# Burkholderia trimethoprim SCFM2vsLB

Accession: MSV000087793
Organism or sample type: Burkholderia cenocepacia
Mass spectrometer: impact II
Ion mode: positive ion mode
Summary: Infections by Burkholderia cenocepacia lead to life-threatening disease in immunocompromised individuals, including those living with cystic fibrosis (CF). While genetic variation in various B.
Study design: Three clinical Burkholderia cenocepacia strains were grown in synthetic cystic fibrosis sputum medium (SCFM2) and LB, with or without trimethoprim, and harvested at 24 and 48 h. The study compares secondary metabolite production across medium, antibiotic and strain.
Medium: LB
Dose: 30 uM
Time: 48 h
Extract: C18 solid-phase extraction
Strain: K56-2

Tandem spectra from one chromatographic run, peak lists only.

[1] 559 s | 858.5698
585.3633  100; 512.3113  42;
312.1586  41; 555.3657  25;
330.1693  25; 397.2119  13;
384.2043  7; 348.1802  7;
399.2271  6; 468.2975  6;
313.1613  5; 411.2277  5;
283.1684  5; 439.2594  3;
300.1108  3; 301.1781  2;
523.3531  2; 386.1966  1;
314.1537  1; 417.2386  1

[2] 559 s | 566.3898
296.1936  100; 179.1274  23;
223.1410  21; 244.2139  16;
211.1172  10; 266.1960  10;
297.1966  9; 157.1455  6;
95.0337  4; 312.1586  3;
227.2110  3; 108.0414  2;
555.3655  2; 330.1683  2;
512.3120  2; 274.2122  2;
122.0571  2; 110.0572  1;
150.0889  1; 194.1149  1

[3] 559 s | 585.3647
555.3644  100; 312.1592  71;
330.1691  59; 310.2106  30;
348.1801  27; 282.1608  23;
585.3617  19; 300.1718  16;
313.1651  12; 512.3111  9;
211.0751  7; 240.0667  6;
225.0908  5

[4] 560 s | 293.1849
223.1412  100; 179.1273  99;
211.1172  52; 266.1961  40;
95.0338  32; 122.0572  23;
249.1845  18; 240.1794  11;
150.0886  9; 200.0963  6;
250.1478  5; 136.0735  4

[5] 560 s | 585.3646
555.3645  100; 312.1595  71;
330.1702  63; 310.2098  33;
282.1609  26; 348.1805  25;
300.1715  16; 314.1512  11;
512.3116  9; 225.0910  7;
211.0740  7; 230.0567  5;
243.0993  5

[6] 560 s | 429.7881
244.2141  100; 157.1453  45;
312.1573  28; 330.1688  22;
227.2110  18; 86.0597  16;
282.1609  13; 211.0745  8;
114.0909  8; 73.0516  8;
300.1701  7; 214.1791  5;
128.1063  5

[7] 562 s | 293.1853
179.1275  100; 223.1411  96;
211.1174  52; 266.1955  50;
108.0414  25; 240.1784  19;
249.1854  17; 122.0576  17;
250.1470  11; 200.0954  10;
136.0736  4

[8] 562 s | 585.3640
555.3646  100; 312.1598  71;
330.1693  55; 282.1597  26;
348.1797  20; 300.1718  12;
313.1591  11; 512.3120  9;
230.0572  7; 211.0742  5

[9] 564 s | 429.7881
244.2137  100; 157.1458  44;
312.1593  26; 330.1698  26;
227.2116  24; 86.0594  19;
282.1606  13; 114.0905  10;
300.1712  8; 100.0757  8;
211.0757  7; 73.0518  6;
128.1058  5; 212.2029  4

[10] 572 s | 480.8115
313.2034  100; 344.2086  49;
244.2146  48; 414.2063  30;
432.2168  21; 251.1405  7;
86.0965  4

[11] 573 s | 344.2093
216.6117  100; 313.2026  46;
207.6061  40; 149.9972  3;
196.5969  3

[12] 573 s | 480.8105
313.2032  100; 344.2083  41;
244.2136  37; 414.2058  29;
432.2167  18; 322.2086  7;
86.0954  5

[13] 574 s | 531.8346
395.2322  100; 404.2377  43;
244.2144  17; 258.2058  15;
132.1015  8; 227.2113  3

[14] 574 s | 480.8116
313.2029  100; 344.2085  48;
244.2141  43; 414.2065  33;
432.2166  24; 322.2088  10;
227.2128  7; 127.1120  5

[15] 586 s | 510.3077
254.1645  100; 282.1592  53;
229.1540  15; 510.3073  2

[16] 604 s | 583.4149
296.1941  100; 310.2098  100;
223.1413  74; 179.1277  49;
211.1169  24; 95.0339  19;
122.0572  11; 266.1953  10;
555.3646  8; 124.0733  3

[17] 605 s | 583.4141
310.2098  100; 296.1941  100;
223.1412  76; 179.1276  48;
211.1176  24; 95.0340  18;
122.0575  12; 266.1965  9;
555.3656  5

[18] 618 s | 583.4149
310.2096  100; 296.1941  99;
223.1414  42; 179.1278  35;
95.0339  21; 211.1176  20;
311.2123  18; 237.1575  14;
193.1433  10; 122.0576  10;
266.1963  9; 280.2116  8;
150.0883  6; 555.3658  2

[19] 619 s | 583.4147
310.2096  100; 296.1939  95;
223.1414  54; 179.1276  40;
95.0338  22; 211.1178  18;
237.1570  16; 266.1960  12;
122.0574  11; 193.1434  10;
150.0886  6; 136.0723  3;
555.3672  2

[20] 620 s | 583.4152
310.2097  100; 296.1940  96;
223.1414  46; 179.1277  37;
95.0337  19; 211.1174  16;
237.1567  16; 266.1965  10;
193.1432  9; 122.0573  9;
225.1335  6; 150.0885  6;
555.3639  3

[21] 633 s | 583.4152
310.2099  100; 296.1936  99;
223.1412  51; 179.1277  37;
95.0335  19; 211.1175  18;
237.1579  15; 193.1435  10;
122.0574  9; 150.0887  6;
555.3694  5; 136.0730  4

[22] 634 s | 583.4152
296.1944  100; 310.2100  98;
223.1416  52; 179.1278  36;
95.0339  18; 211.1174  18;
237.1562  15; 122.0572  11;
193.1425  11; 150.0887  5;
555.3645  5

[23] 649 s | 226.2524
226.2528  100; 84.0805  10;
210.1848  3

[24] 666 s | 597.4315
296.1939  100; 324.2253  91;
251.1730  28; 223.1415  27;
179.1275  21; 207.1590  19;
95.0338  18; 108.0418  12;
239.1494  11; 266.1954  8;
122.0576  8; 294.2281  7;
150.0886  5; 136.0733  2

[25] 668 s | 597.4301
296.1939  100; 324.2253  91;
251.1726  36; 223.1413  31;
179.1275  28; 207.1590  24;
95.0338  23; 211.1178  13;
108.0418  11; 266.1958  11;
122.0573  10; 294.2275  8;
150.0884  6; 136.0730  2

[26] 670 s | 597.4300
296.1938  100; 324.2252  94;
251.1727  35; 223.1414  32;
179.1277  25; 207.1587  24;
95.0338  21; 211.1178  13;
239.1485  11; 266.1963  10;
122.0576  9; 294.2271  8;
150.0885  6; 136.0736  4;
164.1036  3

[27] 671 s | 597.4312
296.1937  100; 324.2253  90;
251.1727  38; 223.1413  36;
179.1278  27; 207.1587  26;
95.0340  23; 211.1172  14;
239.1490  13; 108.0419  13;
266.1964  11; 122.0571  9;
294.2280  8; 150.0889  6;
164.1044  4; 136.0733  4;
310.2106  2

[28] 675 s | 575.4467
272.2452  100; 244.2147  86;
157.1462  37; 185.1769  31;
86.0603  13; 142.1214  10;
114.0915  8; 302.2425  5

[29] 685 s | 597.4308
296.1940  100; 324.2255  98;
251.1727  34; 223.1414  30;
179.1280  26; 95.0338  21;
207.1587  20; 239.1490  12;
211.1175  11; 266.1957  10;
122.0577  9; 150.0892  5;
136.0733  3

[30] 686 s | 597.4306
296.1940  100; 324.2256  99;
251.1729  36; 223.1416  30;
179.1277  25; 95.0338  22;
207.1592  20; 211.1178  12;
266.1960  10; 294.2280  8;
122.0572  7; 150.0879  5;
136.0728  2

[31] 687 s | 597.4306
324.2251  100; 296.1940  96;
251.1725  32; 223.1412  32;
179.1277  25; 207.1589  21;
95.0339  20; 211.1176  12;
239.1488  11; 266.1957  10;
122.0573  9; 294.2274  8;
150.0890  5; 164.1044  4;
136.0733  3

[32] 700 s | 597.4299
296.1941  100; 324.2254  99;
251.1728  30; 223.1419  29;
207.1592  21; 179.1279  20;
95.0340  15; 239.1495  10;
211.1175  9; 266.1961  9;
122.0577  8; 150.0886  5;
136.0730  3

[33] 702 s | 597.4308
296.1941  100; 324.2256  95;
251.1725  34; 223.1415  30;
179.1277  24; 207.1594  21;
95.0338  20; 211.1181  12;
266.1966  10; 122.0570  9;
294.2276  6; 150.0888  5;
136.0728  3

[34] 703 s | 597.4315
296.1940  100; 324.2256  95;
251.1728  35; 223.1417  33;
179.1277  24; 207.1593  22;
95.0338  20; 211.1177  12;
266.1967  10; 122.0571  8;
150.0894  5; 164.1038  4

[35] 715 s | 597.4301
296.1939  100; 324.2249  99;
251.1730  37; 223.1413  35;
95.0337  27; 179.1277  26;
207.1591  24; 211.1177  14;
239.1490  14; 266.1966  11;
122.0571  10; 150.0885  6;
136.0738  3

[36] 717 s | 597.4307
296.1943  100; 324.2256  94;
251.1731  34; 223.1416  33;
179.1279  26; 207.1598  21;
95.0340  21; 211.1185  12;
266.1956  9; 122.0572  9;
294.2290  8; 150.0893  6;
136.0736  3

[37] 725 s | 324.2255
207.1591  100; 251.1729  82;
324.2256  61; 239.1487  59;
294.2276  35; 95.0342  23;
122.0574  18; 136.0731  5

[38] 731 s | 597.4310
296.1941  100; 324.2258  97;
223.1416  37; 251.1728  37;
179.1278  30; 207.1586  23;
95.0341  21; 122.0570  12;
266.1957  12; 150.0891  6;
136.0723  4

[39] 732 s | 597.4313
296.1941  100; 324.2254  95;
251.1726  34; 223.1410  29;
179.1275  25; 95.0343  23;
207.1596  21; 239.1488  11;
266.1969  9; 122.0574  9;
150.0899  6; 136.0731  4

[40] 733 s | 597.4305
296.1942  100; 324.2251  94;
251.1733  37; 223.1411  31;
179.1274  28; 207.1592  23;
95.0340  20; 122.0576  11;
294.2270  9; 150.0881  6;
136.0730  3
